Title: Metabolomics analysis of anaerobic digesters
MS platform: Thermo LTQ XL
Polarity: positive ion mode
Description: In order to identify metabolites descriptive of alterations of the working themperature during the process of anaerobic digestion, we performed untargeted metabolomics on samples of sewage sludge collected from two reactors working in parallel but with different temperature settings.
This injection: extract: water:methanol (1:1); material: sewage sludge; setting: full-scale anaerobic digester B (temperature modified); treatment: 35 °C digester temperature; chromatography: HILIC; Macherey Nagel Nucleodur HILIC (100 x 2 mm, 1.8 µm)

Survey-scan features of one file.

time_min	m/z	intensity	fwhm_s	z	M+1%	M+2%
11.96	146.094	1.2e4	24	-	-	-
11.98	288.117	2.5e4	24	-	-	-
11.98	104.996	2.2e4	31	-	-	-
11.98	551.354	2.0e4	16	-	-	-
11.98	98.918	2.0e4	51	-	-	-
11.98	341.023	9.2e3	8	-	-	-
11.99	122.945	1.4e4	20	-	-	-
11.99	260.044	8.6e3	11	-	-	-
12.01	81.987	5.9e4	6	-	-	-
12.01	601.689	9.8e3	7	-	-	-
12.02	286.127	1.7e4	24	-	-	-
12.02	128.953	1.4e4	17	-	-	-
12.02	368.051	1.1e4	24	-	-	-
12.02	64.001	1.1e4	32	-	-	-
12.04	165.109	4.1e4	11	-	-	-
12.04	138.938	3.7e4	78	-	-	-
12.04	78.955	1.2e4	38	-	-	-
12.05	360.958	3.3e4	63	-	-	-
12.05	277.061	1.2e4	22	-	-	-
12.05	203.972	1.1e4	17	-	-	-
12.07	120.964	1.8e4	9	-	-	-
12.07	593.703	1.5e4	4	-	-	-
12.07	561.858	1.3e4	4	-	-	-
12.07	370.295	1.1e4	15	-	-	-
12.07	568.331	1.1e4	17	-	-	-
12.07	391.224	1.0e4	6	-	-	-
12.08	164.106	1.8e4	33	-	-	-
12.08	286.097	1.4e4	17	-	-	-
12.08	391.284	9.4e3	11	-	-	-
12.09	81.987	7.3e4	19	-	-	-
12.09	82.026	2.8e4	29	-	-	-
12.09	412.080	2.7e4	22	-	-	-
12.09	101.071	2.3e4	23	-	-	-
12.09	64.018	1.3e4	21	-	-	-
12.11	288.110	1.8e5	121	-	-	-
12.11	325.073	8.8e4	19	-	-	-
12.11	286.106	3.7e4	28	-	-	-
12.11	325.050	1.9e4	38	-	-	-
12.12	609.175	5.6e4	40	1	30	-
12.12	594.203	3.3e4	34	-	-	-
12.12	384.024	1.3e4	15	-	-	-
12.12	348.048	1.0e4	6	-	-	-
12.14	88.075	7.0e4	56	-	-	-
12.14	165.109	4.8e4	5	-	-	-
12.14	265.111	3.5e4	13	-	-	-
12.14	308.089	2.3e4	15	-	-	-
12.14	260.044	1.3e4	5	-	-	-
12.14	384.083	1.2e4	4	-	-	-
12.14	289.109	1.2e4	10	-	-	-
12.15	573.115	1.5e4	11	-	-	-
12.15	124.094	9.2e3	6	-	-	-
12.17	325.072	7.9e4	4	-	-	-
12.17	450.648	6.3e4	34	2	41	-
12.17	96.921	5.4e4	49	-	-	-
12.17	64.018	1.2e4	8	-	-	-
12.17	508.331	9.9e3	5	-	-	-
12.17	207.159	9.9e3	6	-	-	-
12.18	180.987	5.5e4	4	-	-	-
12.18	593.701	1.3e4	17	-	-	-
12.20	601.188	2.3e4	28	2	69	-
12.20	386.073	1.6e4	24	-	-	-
12.20	362.025	1.2e4	15	-	-	-
12.21	212.086	3.5e4	62	-	-	-
12.21	458.637	2.7e4	10	-	-	-
12.21	112.895	2.4e4	23	-	-	-
12.21	120.964	2.3e4	14	-	-	-
12.21	471.353	1.9e4	10	-	-	-
12.21	602.188	1.5e4	15	-	-	-
12.21	269.099	1.3e4	26	-	-	-
12.21	375.251	1.1e4	6	-	-	-
12.21	442.962	9.9e3	9	-	-	-
12.21	194.681	9.9e3	5	-	-	-
12.21	464.304	8.6e3	10	-	-	-
12.23	593.201	1.5e5	43	-	-	-
12.23	458.635	3.1e4	35	1	49	-
12.23	428.054	1.8e4	21	-	-	-
12.23	122.945	1.5e4	32	-	-	-
12.23	414.322	1.1e4	5	-	-	-
12.23	261.130	8.5e3	9	-	-	-
12.24	331.081	1.2e4	8	-	-	-
12.26	286.107	3.8e4	28	-	-	-
12.26	114.091	1.6e4	19	-	-	-
12.26	117.113	1.3e4	28	-	-	-
12.26	64.008	9.2e3	18	-	-	-
12.27	80.993	2.2e4	27	-	-	-
12.27	79.990	2.1e4	8	-	-	-
12.29	64.016	5.0e4	15	-	-	-
12.29	324.076	2.2e4	9	-	-	-
12.29	584.120	1.8e4	5	-	-	-
12.29	595.126	1.1e4	5	-	-	-
12.30	80.947	3.0e4	9	-	-	-
12.30	104.994	2.1e4	11	-	-	-
12.30	289.112	1.9e4	8	-	-	-
12.30	594.875	1.8e4	7	2	98	-
12.30	524.305	9.9e3	9	-	-	-
12.32	64.014	4.0e4	11	-	-	-
12.32	451.646	2.4e4	8	-	-	-
12.33	286.122	3.4e4	30	-	-	-
12.33	286.098	1.6e4	35	-	-	-
12.33	480.280	1.0e4	9	-	-	-
12.35	697.522	3.2e4	10	1	46	-
12.36	326.067	6.8e4	38	1	13	-
12.36	308.101	3.7e4	18	-	-	-
12.37	344.167	2.8e5	54	-	-	-
12.37	165.109	5.6e4	13	-	-	-
12.37	77.071	1.4e4	27	-	-	-
12.39	80.948	2.7e4	12	-	-	-
12.39	382.028	2.4e4	41	-	-	-
12.40	458.346	1.5e4	7	-	-	-
12.40	243.287	1.1e4	15	-	-	-
12.42	611.172	1.1e4	16	-	-	-
12.43	165.109	6.6e4	4	-	-	-
12.43	194.681	1.1e4	9	-	-	-
12.43	285.974	1.0e4	36	-	-	-
12.43	220.941	1.0e4	8	-	-	-
12.43	64.008	8.2e3	6	-	-	-
12.45	419.277	3.3e4	16	-	-	-
12.45	605.883	1.4e4	19	-	-	-
12.45	261.088	1.4e4	14	-	-	-
12.45	508.329	1.2e4	5	-	-	-
12.45	217.104	1.1e4	9	-	-	-
12.46	81.987	5.9e4	27	-	-	-
12.46	268.097	5.1e4	4	-	-	-
12.46	346.163	2.2e4	36	-	-	-
12.46	146.093	1.2e4	6	-	-	-
12.46	324.060	1.2e4	12	-	-	-
12.48	610.177	1.1e4	22	-	-	-
12.51	277.061	8.9e3	14	-	-	-
12.51	286.136	8.4e3	12	-	-	-
12.52	268.097	3.9e4	14	-	-	-
12.52	617.391	1.5e4	12	-	-	-
12.52	473.340	1.4e4	12	2	68	-
12.52	398.001	8.7e3	8	-	-	-
12.52	553.206	8.6e3	13	-	-	-
12.54	288.117	3.1e4	20	-	-	-
12.54	595.379	1.5e4	9	-	-	-
12.54	286.128	1.3e4	9	-	-	-
12.54	327.070	1.0e4	12	-	-	-
12.55	324.077	1.3e4	16	-	-	-
12.55	234.916	1.2e4	4	-	-	-
12.57	101.071	2.6e4	12	-	-	-
12.57	601.690	1.1e4	9	-	-	-
12.57	120.969	8.5e3	13	-	-	-
12.58	286.120	4.7e4	74	-	-	-
12.58	101.071	3.3e4	27	-	-	-
12.58	120.964	1.4e4	12	-	-	-
12.60	269.101	1.3e4	9	-	-	-
12.60	414.320	1.2e4	15	-	-	-
12.61	118.086	2.7e4	16	-	-	-
12.61	288.120	2.4e4	11	-	-	-
12.63	617.139	1.5e4	10	-	-	-
12.63	524.305	1.3e4	7	-	-	-
12.64	345.170	2.8e4	37	-	-	-
12.64	78.955	1.0e4	12	-	-	-
12.64	305.157	8.8e3	12	-	-	-
12.66	136.940	3.6e5	6	-	-	-
12.66	326.067	6.3e4	36	-	-	-
12.66	178.125	4.1e4	28	-	-	-
12.66	616.889	1.9e4	16	-	-	-
12.66	502.372	1.5e4	4	-	-	-
12.66	214.083	1.3e4	37	-	-	-
12.66	370.295	9.2e3	10	-	-	-
12.67	286.127	1.9e4	5	-	-	-
12.67	286.101	1.5e4	13	-	-	-
12.67	376.932	9.3e3	14	-	-	-
12.68	286.122	2.9e4	30	-	-	-
12.68	451.150	1.6e4	25	-	-	-
12.68	308.103	1.4e4	6	-	-	-
12.68	114.892	1.3e4	23	-	-	-
12.68	391.284	1.2e4	17	-	-	-
12.68	204.016	8.8e3	10	-	-	-
12.70	289.113	1.7e4	37	-	-	-
12.70	308.088	1.6e4	20	-	-	-
12.71	112.895	2.4e4	22	-	-	-
12.71	325.049	1.4e4	8	-	-	-
12.71	164.103	1.1e4	19	-	-	-
12.73	164.106	4.3e4	4	-	-	-
12.73	64.016	4.1e4	9	-	-	-
12.73	449.216	2.8e4	37	-	-	-
12.73	628.148	1.3e4	20	-	-	-
12.73	158.912	8.9e3	9	-	-	-
12.74	165.109	9.2e4	18	-	-	-
12.74	274.273	8.7e3	5	-	-	-
12.76	326.068	5.8e4	11	-	-	-
12.76	546.399	1.5e4	15	-	-	-
12.77	325.073	8.9e4	27	-	-	-
12.77	82.026	2.0e4	8	-	-	-
12.77	464.305	1.1e4	41	-	-	-
12.77	64.001	9.1e3	6	-	-	-
12.79	123.091	2.2e5	23	-	-	-
12.79	165.109	9.6e4	7	-	-	-
12.79	178.125	4.3e4	12	-	-	-
12.79	384.025	1.1e4	23	-	-	-
12.80	286.099	1.5e4	13	-	-	-
12.80	117.113	1.3e4	32	-	-	-
12.80	311.095	1.2e4	19	-	-	-
12.80	121.969	1.0e4	11	-	-	-
12.80	83.060	9.9e3	10	-	-	-
12.82	268.098	2.9e4	9	-	-	-
12.82	402.047	1.5e4	34	-	-	-
